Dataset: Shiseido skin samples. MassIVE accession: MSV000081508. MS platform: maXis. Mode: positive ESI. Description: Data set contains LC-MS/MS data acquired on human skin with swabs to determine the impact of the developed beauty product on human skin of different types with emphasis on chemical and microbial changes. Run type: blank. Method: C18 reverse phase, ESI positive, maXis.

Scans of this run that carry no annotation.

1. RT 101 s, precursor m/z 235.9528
BEGIN PEAKS
152.9533  32
170.9617  37
180.9243  51
191.9298  38
194.9130  7
198.9327  100
198.9879  31
207.0507  24
208.9205  31
219.0443  29
235.9496  38
END PEAKS

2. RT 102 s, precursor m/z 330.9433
BEGIN PEAKS
245.8770  24
251.9042  27
258.8937  33
265.3189  35
269.9193  24
276.9034  33
294.9199  33
295.1996  21
295.9132  38
311.9232  23
312.9275  100
318.2309  26
320.8928  23
329.1925  20
END PEAKS

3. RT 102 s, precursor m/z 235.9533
BEGIN PEAKS
173.9288  42
182.9383  39
184.9409  41
193.9391  54
198.9340  77
200.9471  100
202.9509  46
207.0225  36
207.0693  63
211.9584  69
214.9379  69
215.0112  58
225.0002  45
226.9396  49
END PEAKS

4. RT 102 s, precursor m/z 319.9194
BEGIN PEAKS
166.9336  48
195.8686  41
213.8842  65
215.9255  34
224.9241  46
232.9386  100
234.8922  47
239.9362  37
241.9405  88
243.8679  42
252.8730  42
259.2767  41
270.8810  49
305.9220  45
END PEAKS

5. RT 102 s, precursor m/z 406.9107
BEGIN PEAKS
242.9452  40
282.8593  38
300.8965  37
303.8746  44
316.8431  61
317.8112  41
332.8369  42
342.8646  44
345.8941  38
360.3792  52
384.1783  50
388.8955  100
389.9117  37
390.9040  50
END PEAKS

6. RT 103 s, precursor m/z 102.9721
BEGIN PEAKS
79.0200  30
84.9613  100
88.0247  25
97.0318  12
102.9695  11
END PEAKS

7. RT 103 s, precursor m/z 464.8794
BEGIN PEAKS
332.8641  49
350.8712  27
356.8105  41
362.8975  28
368.8857  56
374.8243  48
377.8020  29
379.8772  24
386.9005  28
420.1490  25
428.8420  100
446.8614  76
449.9485  26
464.8772  77
END PEAKS

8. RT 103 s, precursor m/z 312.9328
BEGIN PEAKS
99.1100  14
194.9071  15
240.0618  13
244.0292  12
258.8955  35
276.9069  24
278.9007  14
285.9212  14
291.9073  13
292.9915  9
294.9162  100
295.9129  11
310.9611  12
END PEAKS

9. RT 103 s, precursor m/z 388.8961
BEGIN PEAKS
292.9062  39
296.8432  23
299.8985  34
310.9572  20
316.8634  22
332.8772  29
334.8670  61
336.8765  27
352.8657  26
354.8958  38
355.8567  21
368.8813  29
372.8969  21
388.8914  100
END PEAKS

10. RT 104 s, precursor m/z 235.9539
BEGIN PEAKS
131.0024  37
189.0443  31
192.1428  38
198.9262  100
199.9565  36
200.9387  11
208.9312  36
209.9535  35
216.9522  41
217.9444  31
219.0583  30
230.9296  52
235.9517  59
END PEAKS

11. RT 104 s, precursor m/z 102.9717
BEGIN PEAKS
79.0207  37
83.8821  5
84.9609  100
88.0223  49
91.0264  25
97.0266  26
102.9716  51
END PEAKS

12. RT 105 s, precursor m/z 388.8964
BEGIN PEAKS
238.8737  43
243.8717  58
276.9030  45
292.9099  40
316.8487  76
332.8686  49
336.8729  70
352.8702  51
354.8854  100
360.8838  42
368.8865  59
370.8748  54
372.8940  56
372.9244  65
END PEAKS

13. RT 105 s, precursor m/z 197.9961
BEGIN PEAKS
140.9580  25
143.9518  27
156.9596  19
165.1070  34
165.1596  8
166.9493  25
174.9835  100
176.0872  19
178.9759  17
184.9606  22
192.9901  69
194.9900  12
197.9989  90
END PEAKS

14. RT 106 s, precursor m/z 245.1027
BEGIN PEAKS
204.9253  9
209.9315  10
231.9275  12
245.1011  100
END PEAKS

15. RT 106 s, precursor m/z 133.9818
BEGIN PEAKS
91.0221  7
96.9490  7
97.9576  12
98.9603  25
106.9636  44
107.9603  25
115.9689  24
125.0679  20
126.0387  4
133.9820  100
END PEAKS

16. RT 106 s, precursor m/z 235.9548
BEGIN PEAKS
181.0190  31
189.0420  22
195.0597  33
196.0189  24
198.9291  25
200.9386  60
203.1433  40
209.0341  53
216.9540  26
217.0094  26
226.0725  30
235.9537  100
END PEAKS

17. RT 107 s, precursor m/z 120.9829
BEGIN PEAKS
79.0182  7
84.9600  100
84.9979  7
88.0257  18
102.9720  62
109.0223  8
120.9804  38
END PEAKS

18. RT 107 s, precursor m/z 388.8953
BEGIN PEAKS
256.8833  77
263.8850  47
268.8665  47
297.8924  49
316.8570  87
334.8614  92
337.8784  72
350.8801  50
352.8810  51
369.3971  72
370.8683  60
372.9106  47
382.9214  50
388.8989  100
END PEAKS

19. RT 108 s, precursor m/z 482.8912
BEGIN PEAKS
262.9183  23
332.8661  24
341.8813  26
392.8340  59
398.8663  26
410.8427  33
411.8336  23
428.8527  34
446.8649  100
447.8642  58
448.8780  34
464.8747  57
468.8507  24
482.8874  45
END PEAKS

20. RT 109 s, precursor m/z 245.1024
BEGIN PEAKS
195.9503  15
201.9477  16
205.0218  11
212.9167  10
229.0087  9
245.0987  100
END PEAKS

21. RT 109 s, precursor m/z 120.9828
BEGIN PEAKS
84.9607  100
84.9816  11
102.0148  7
102.9694  58
120.9812  78
END PEAKS

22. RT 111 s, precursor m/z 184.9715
BEGIN PEAKS
102.9645  5
120.9783  7
125.9860  16
130.9958  22
142.9841  27
154.9601  17
160.9714  9
162.0094  33
172.9699  44
175.9813  15
181.0132  12
184.9715  100
END PEAKS

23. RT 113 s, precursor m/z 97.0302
BEGIN PEAKS
97.0104  100
END PEAKS

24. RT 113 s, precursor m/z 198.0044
BEGIN PEAKS
84.9588  62
156.9686  44
174.9725  100
175.1108  21
176.9892  42
178.9770  71
183.9766  61
END PEAKS

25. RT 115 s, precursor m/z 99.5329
BEGIN PEAKS
80.9947  38
86.0408  33
87.0058  43
88.0251  100
89.0236  47
END PEAKS

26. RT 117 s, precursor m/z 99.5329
BEGIN PEAKS
79.0168  32
82.0162  37
88.0220  36
89.0362  34
97.0281  100
END PEAKS

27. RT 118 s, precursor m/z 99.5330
BEGIN PEAKS
81.0005  50
88.0220  100
96.0093  75
END PEAKS

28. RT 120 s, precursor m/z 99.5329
BEGIN PEAKS
79.0179  25
87.9754  14
88.0242  100
97.0280  31
END PEAKS

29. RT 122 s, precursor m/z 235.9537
BEGIN PEAKS
133.0859  14
161.0116  66
180.9188  34
182.9396  73
184.9400  56
193.9472  100
209.0314  34
209.0664  37
212.9293  10
216.9319  56
226.9376  35
END PEAKS

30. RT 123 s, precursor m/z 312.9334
BEGIN PEAKS
149.0644  11
258.8956  13
276.9044  32
276.9337  13
277.9064  24
284.9212  13
290.9110  20
292.9092  17
293.9278  9
294.9156  63
295.9283  11
308.3778  16
311.2590  9
312.9288  100
END PEAKS

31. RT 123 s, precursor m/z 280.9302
BEGIN PEAKS
146.9123  63
184.9417  73
193.9298  82
206.8870  80
227.8876  68
239.9353  97
240.9527  81
245.8940  87
251.0833  100
262.9082  68
271.9233  80
273.9044  80
274.8510  67
277.1593  77
END PEAKS

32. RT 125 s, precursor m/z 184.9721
BEGIN PEAKS
84.9601  27
96.9960  30
107.9553  19
124.9720  31
125.9910  16
135.9620  18
142.9837  54
156.9552  14
162.0102  18
163.9608  22
166.9961  14
172.9637  31
173.9749  31
184.9713  100
END PEAKS

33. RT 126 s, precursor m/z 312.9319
BEGIN PEAKS
243.8693  26
253.8852  18
258.8947  22
276.9019  100
277.1795  20
278.9016  24
278.9299  19
281.9006  21
281.9137  22
288.8884  28
294.9145  25
294.9472  25
295.9188  27
312.9303  65
END PEAKS

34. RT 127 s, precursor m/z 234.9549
BEGIN PEAKS
164.9468  10
166.9315  2
173.0489  5
181.0425  13
182.9349  8
191.9427  10
198.9396  9
207.0496  7
212.0023  9
214.9600  3
216.9465  10
217.9446  19
225.0600  2
234.9540  100
END PEAKS

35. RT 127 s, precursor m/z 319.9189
BEGIN PEAKS
214.9295  36
223.9321  30
230.8906  47
232.9356  100
233.9329  52
236.9054  62
241.9432  80
246.9599  33
252.8989  36
258.9269  23
266.9616  24
290.9102  32
291.8977  24
309.9014  27
END PEAKS

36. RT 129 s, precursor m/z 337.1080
BEGIN PEAKS
236.8272  60
272.8880  91
282.8924  100
290.8959  57
294.9198  51
308.9010  66
310.8754  54
312.9300  72
318.9039  68
320.9258  76
329.3978  58
329.9008  78
331.2171  66
335.1625  57
END PEAKS

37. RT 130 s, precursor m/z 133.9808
BEGIN PEAKS
88.9551  36
97.9573  41
97.9893  41
124.0281  76
133.9776  100
END PEAKS

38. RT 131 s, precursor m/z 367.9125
BEGIN PEAKS
185.9402  41
193.9429  44
267.8548  100
267.9136  34
279.8851  40
281.8298  32
288.8824  38
300.8666  38
304.8811  45
321.1242  40
328.3821  46
329.3807  47
350.8730  92
360.3887  40
END PEAKS

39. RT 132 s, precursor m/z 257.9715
BEGIN PEAKS
83.0210  53
169.1460  41
173.0801  64
212.9203  37
229.0365  49
234.9529  76
239.1545  100
240.1525  35
252.9715  63
END PEAKS

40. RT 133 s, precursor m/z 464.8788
BEGIN PEAKS
212.9193  13
251.9831  15
296.8470  16
324.8454  17
332.8674  32
356.8127  26
369.8683  15
374.8249  28
392.8281  25
410.8429  17
428.8509  59
435.3301  14
446.8639  100
447.8774  13
END PEAKS

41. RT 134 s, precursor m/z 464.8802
BEGIN PEAKS
314.8533  48
328.8293  36
332.8633  91
350.8785  39
367.8304  30
368.8886  75
374.8152  34
378.1406  33
392.8299  60
394.8329  42
410.8432  44
420.8390  33
428.8542  65
446.8651  100
END PEAKS

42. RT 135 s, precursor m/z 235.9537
BEGIN PEAKS
119.0089  29
175.9372  27
184.9438  69
188.9741  25
193.9481  31
196.9289  34
198.9275  100
199.9333  17
207.0569  26
209.0311  19
209.9571  33
213.9660  21
218.9410  16
225.0560  28
END PEAKS

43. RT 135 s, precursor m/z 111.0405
BEGIN PEAKS
81.5214  26
88.0230  100
90.5249  22
98.5155  20
99.5291  77
99.5954  10
99.7267  7
101.7910  7
108.0215  26
END PEAKS

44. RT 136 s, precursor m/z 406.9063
BEGIN PEAKS
223.9266  68
232.9330  65
233.9329  100
281.8951  64
311.8928  53
314.8521  73
316.8303  69
329.8996  58
339.4044  59
350.8716  68
357.3637  54
370.8814  73
388.8961  75
396.8626  54
END PEAKS

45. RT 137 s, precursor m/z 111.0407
BEGIN PEAKS
74.9744  9
79.0246  20
91.0275  31
97.0291  100
99.0146  45
100.0324  22
END PEAKS

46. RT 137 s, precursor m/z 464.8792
BEGIN PEAKS
263.8771  13
315.8584  14
338.8984  13
350.8791  18
361.3843  12
368.8947  36
374.8249  27
386.8911  15
392.8306  38
428.8499  17
446.8589  100
447.8640  21
448.8631  20
464.8748  69
END PEAKS

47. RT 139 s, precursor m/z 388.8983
BEGIN PEAKS
305.8453  57
314.8447  72
334.8701  52
339.8662  55
347.2006  50
352.8741  66
354.8817  100
368.8831  49
370.8749  99
371.1414  50
384.8810  49
386.8744  52
386.9062  61
387.2735  57
END PEAKS

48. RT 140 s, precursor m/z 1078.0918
BEGIN PEAKS
157.0479  18
157.0835  100
157.1504  8
158.0884  37
849.2198  7
860.1152  6
922.0087  4
934.0677  5
944.9929  7
965.6620  4
1005.8932  5
END PEAKS

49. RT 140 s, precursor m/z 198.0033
BEGIN PEAKS
84.9583  13
157.9700  18
160.9695  12
166.9539  23
176.0355  12
178.9863  10
180.9429  14
193.9797  26
194.1062  6
194.9908  15
198.0012  100
END PEAKS

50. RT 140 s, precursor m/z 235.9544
BEGIN PEAKS
146.9163  62
150.0494  33
176.9283  9
183.9427  54
195.0504  53
198.9292  27
199.9340  39
212.9586  67
216.9405  62
218.9433  42
219.0466  100
223.0486  39
END PEAKS

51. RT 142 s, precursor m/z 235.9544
BEGIN PEAKS
189.0472  26
190.0535  34
193.9533  100
198.9296  76
199.9323  30
207.0782  35
209.0254  14
209.9564  45
212.9636  69
216.9462  33
217.9458  85
218.9402  19
219.0489  43
235.9532  21
END PEAKS

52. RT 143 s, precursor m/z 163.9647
BEGIN PEAKS
98.9864  48
103.9683  37
144.0008  69
144.9963  100
159.9697  55
162.0122  61
END PEAKS

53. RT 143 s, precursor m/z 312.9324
BEGIN PEAKS
233.8415  16
234.9485  13
240.8834  21
258.8948  23
260.8967  11
265.0024  9
269.9380  16
276.9086  11
288.8868  16
293.9023  15
294.9184  100
296.9283  20
300.9090  12
311.2466  10
END PEAKS

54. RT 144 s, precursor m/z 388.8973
BEGIN PEAKS
238.8937  27
262.1656  26
274.9029  31
292.8972  50
311.8887  30
325.8501  29
337.0745  28
339.8431  29
352.8876  37
362.0511  26
368.8964  75
370.8937  31
386.8929  48
388.8948  100
END PEAKS

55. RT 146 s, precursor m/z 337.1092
BEGIN PEAKS
251.9862  48
254.8610  36
272.8920  64
273.8772  32
279.8891  50
283.0163  30
284.8740  36
291.8894  33
308.9056  55
316.9104  30
322.2299  40
328.9174  30
335.1723  32
337.1091  100
END PEAKS

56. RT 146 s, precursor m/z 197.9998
BEGIN PEAKS
116.0019  31
160.9660  43
174.9724  39
176.1011  9
176.9515  23
192.9848  21
194.9091  17
198.0010  100
END PEAKS

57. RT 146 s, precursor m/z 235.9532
BEGIN PEAKS
133.0242  38
137.0495  49
163.0237  29
175.1105  43
176.9158  44
180.8949  49
193.9478  36
198.9323  100
200.9299  33
205.9401  43
216.9414  50
218.9404  33
225.0606  32
235.9503  56
END PEAKS

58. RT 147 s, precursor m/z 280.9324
BEGIN PEAKS
175.9344  44
184.9417  34
193.9454  36
205.9244  32
209.0737  33
215.0064  26
224.8933  26
226.8967  25
244.9275  26
245.8982  25
250.9390  57
263.9000  35
269.9204  100
270.9174  34
END PEAKS

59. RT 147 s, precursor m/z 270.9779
BEGIN PEAKS
173.9304  14
178.9139  14
200.9574  17
224.8948  18
224.9984  17
234.9549  39
235.9592  19
236.9484  21
241.9443  17
249.9462  13
252.9614  100
253.9743  21
254.9620  23
260.9115  21
END PEAKS

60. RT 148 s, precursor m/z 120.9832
BEGIN PEAKS
84.9599  100
102.9709  37
120.9824  34
END PEAKS

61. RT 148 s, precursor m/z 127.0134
BEGIN PEAKS
84.9629  85
99.0073  100
107.9747  50
108.9900  60
110.0234  71
118.0058  73
122.0434  60
END PEAKS

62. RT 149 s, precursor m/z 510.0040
BEGIN PEAKS
238.8705  22
281.8857  19
330.8493  22
374.8901  23
381.8896  23
386.8810  22
398.8170  27
422.8017  30
454.9216  22
472.9567  24
485.2437  20
498.4931  48
507.5015  100
508.0073  23
END PEAKS

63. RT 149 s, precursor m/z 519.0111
BEGIN PEAKS
168.9865  31
294.9278  27
297.9789  43
409.1757  28
411.8380  32
426.8407  35
427.7778  35
460.5120  28
464.8599  30
477.4874  53
482.1457  47
498.4841  81
507.4998  100
508.0228  34
END PEAKS

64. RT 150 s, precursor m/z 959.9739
BEGIN PEAKS
524.8180  6
640.6917  8
645.7508  4
737.0023  7
746.2260  7
751.6689  4
778.6537  7
782.6669  5
814.8807  12
830.7337  9
902.0262  4
942.4235  5
957.9974  9
959.9667  100
END PEAKS

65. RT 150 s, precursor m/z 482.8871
BEGIN PEAKS
310.9090  54
356.8194  34
368.8836  50
373.0051  39
375.8119  31
392.8322  41
410.8383  48
428.8547  100
429.8611  51
446.8574  78
453.7987  35
464.8825  73
466.8828  55
482.8895  37
END PEAKS

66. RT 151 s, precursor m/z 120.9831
BEGIN PEAKS
84.9600  100
102.9700  28
103.9753  7
120.9807  60
END PEAKS

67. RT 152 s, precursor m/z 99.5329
BEGIN PEAKS
88.0242  100
97.0294  39
97.5280  26
99.5321  33
END PEAKS

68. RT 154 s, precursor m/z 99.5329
BEGIN PEAKS
79.0204  68
87.0070  26
88.0241  100
97.0079  12
97.0288  89
END PEAKS

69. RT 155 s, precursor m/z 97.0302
BEGIN PEAKS
78.9984  100
END PEAKS

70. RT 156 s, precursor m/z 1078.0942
BEGIN PEAKS
154.0703  4
157.0567  14
157.0845  100
158.0860  17
942.5859  5
END PEAKS

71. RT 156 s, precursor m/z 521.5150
BEGIN PEAKS
310.9128  49
353.8275  25
362.8327  25
375.8087  24
391.7720  25
457.4776  30
470.8173  34
489.9860  24
492.4738  30
497.2932  30
498.4938  100
502.8156  24
507.4961  74
508.0019  61
END PEAKS

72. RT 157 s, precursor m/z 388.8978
BEGIN PEAKS
189.0447  28
296.8417  29
310.9116  41
311.8943  50
314.8481  42
316.8540  30
334.8615  100
344.2844  26
350.8719  46
352.8709  83
354.8809  49
364.8409  26
368.8729  32
370.8848  99
END PEAKS

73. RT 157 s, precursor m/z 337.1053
BEGIN PEAKS
236.8765  12
242.9181  11
256.8924  12
258.9035  27
272.8915  15
275.1915  13
276.9043  20
279.8873  15
283.8828  12
290.9103  12
310.8985  13
312.9106  12
328.4035  14
337.1054  100
END PEAKS

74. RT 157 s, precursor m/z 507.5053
BEGIN PEAKS
118.9766  18
293.2059  20
330.3889  27
332.8668  19
369.8185  27
390.7598  30
421.5079  41
440.8282  31
451.9608  22
454.9228  18
481.4847  39
498.9877  18
501.2623  21
507.5020  100
END PEAKS

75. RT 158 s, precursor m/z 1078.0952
BEGIN PEAKS
157.0457  33
157.0844  100
158.0872  12
454.8046  6
512.2783  8
668.6934  6
673.1445  12
721.6912  6
730.4307  8
892.5790  7
895.6281  12
920.7143  9
942.0472  7
980.5738  5
END PEAKS

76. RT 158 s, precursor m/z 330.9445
BEGIN PEAKS
244.8541  41
258.9198  28
259.8993  36
271.8568  29
276.9086  65
292.9008  40
294.9253  100
294.9568  39
297.9058  37
299.9074  54
304.9890  30
312.9238  81
312.9648  29
314.9330  58
END PEAKS

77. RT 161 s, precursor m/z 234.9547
BEGIN PEAKS
115.0079  27
175.9351  24
191.9423  48
198.9334  100
199.9640  32
208.9278  21
209.0776  36
216.9380  88
217.9427  27
219.0504  32
225.0701  16
END PEAKS

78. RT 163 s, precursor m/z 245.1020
BEGIN PEAKS
180.0303  7
180.0700  6
182.9396  6
188.9790  9
195.0467  5
221.9299  10
222.9353  5
224.2847  2
228.0105  4
239.9346  6
245.1001  100
END PEAKS

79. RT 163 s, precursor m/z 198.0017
BEGIN PEAKS
138.9669  24
144.9783  18
156.9749  18
162.9367  11
166.9469  29
174.9894  67
179.9833  22
193.9794  15
194.9939  20
198.0022  100
END PEAKS

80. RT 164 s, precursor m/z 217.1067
BEGIN PEAKS
84.9634  3
156.9631  3
157.1112  2
173.0490  3
197.0128  3
198.9555  4
217.1045  100
END PEAKS

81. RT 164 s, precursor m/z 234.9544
BEGIN PEAKS
135.0533  5
170.0523  8
173.0125  8
183.9331  7
184.9344  7
193.9366  3
198.9401  6
201.0425  2
209.0689  6
216.9379  16
218.1469  4
218.9348  9
228.9607  4
234.9543  100
END PEAKS

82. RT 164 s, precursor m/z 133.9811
BEGIN PEAKS
124.9769  50
133.9800  100
END PEAKS

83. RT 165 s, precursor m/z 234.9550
BEGIN PEAKS
161.0196  8
163.0258  9
165.0068  9
174.9700  7
194.9497  9
198.9328  14
198.9545  9
207.0544  21
209.0675  9
216.9378  10
219.0567  9
225.0715  6
230.9286  10
234.9521  100
END PEAKS

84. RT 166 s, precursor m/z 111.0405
BEGIN PEAKS
77.9982  33
79.0180  47
87.0047  50
88.0235  100
90.0090  20
91.0290  28
93.0700  21
97.0297  97
99.0148  41
100.0305  20
END PEAKS

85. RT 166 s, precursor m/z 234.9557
BEGIN PEAKS
177.0089  6
180.9204  8
189.0384  8
191.0585  7
193.9476  12
198.9440  9
199.9565  10
200.9434  8
207.0355  6
208.9372  6
216.9411  30
225.0646  7
229.0107  7
234.9518  100
END PEAKS

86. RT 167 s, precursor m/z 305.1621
BEGIN PEAKS
183.8953  3
225.0654  17
243.8742  13
250.9194  6
251.9217  13
258.9234  8
260.9555  10
268.1662  10
275.1331  8
286.9258  12
286.9803  11
292.9037  13
294.9709  8
305.1594  100
END PEAKS

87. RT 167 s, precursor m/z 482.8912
BEGIN PEAKS
235.9050  40
310.3694  43
310.9126  64
314.8531  76
332.8588  54
368.8849  49
379.4130  38
392.8340  100
410.8682  49
428.8546  45
429.8399  39
464.8747  65
465.8658  40
482.8919  40
END PEAKS

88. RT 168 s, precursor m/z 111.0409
BEGIN PEAKS
87.8665  17
90.3489  7
90.5275  90
97.0289  41
98.5104  51
98.5279  29
99.5290  100
99.6615  14
108.5366  69
END PEAKS

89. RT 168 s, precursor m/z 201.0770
BEGIN PEAKS
97.0673  12
103.0737  10
141.9590  8
158.9721  9
164.9671  5
166.9356  9
173.0508  13
176.9794  16
184.9607  14
184.9943  8
185.0781  9
191.9443  9
193.9370  13
201.0747  100
END PEAKS

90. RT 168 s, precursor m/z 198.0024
BEGIN PEAKS
156.9762  17
174.9847  100
175.9841  30
176.9836  19
178.9984  11
179.9881  15
181.9902  14
192.9816  13
193.8127  26
194.9096  13
196.0666  4
198.0017  68
END PEAKS

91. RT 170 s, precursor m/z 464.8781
BEGIN PEAKS
269.9212  13
292.8988  13
297.8655  16
314.8511  23
356.8118  21
368.8917  33
372.8081  12
392.8252  26
410.8485  29
416.8557  16
422.8566  16
428.8474  44
446.8619  100
464.8772  67
END PEAKS
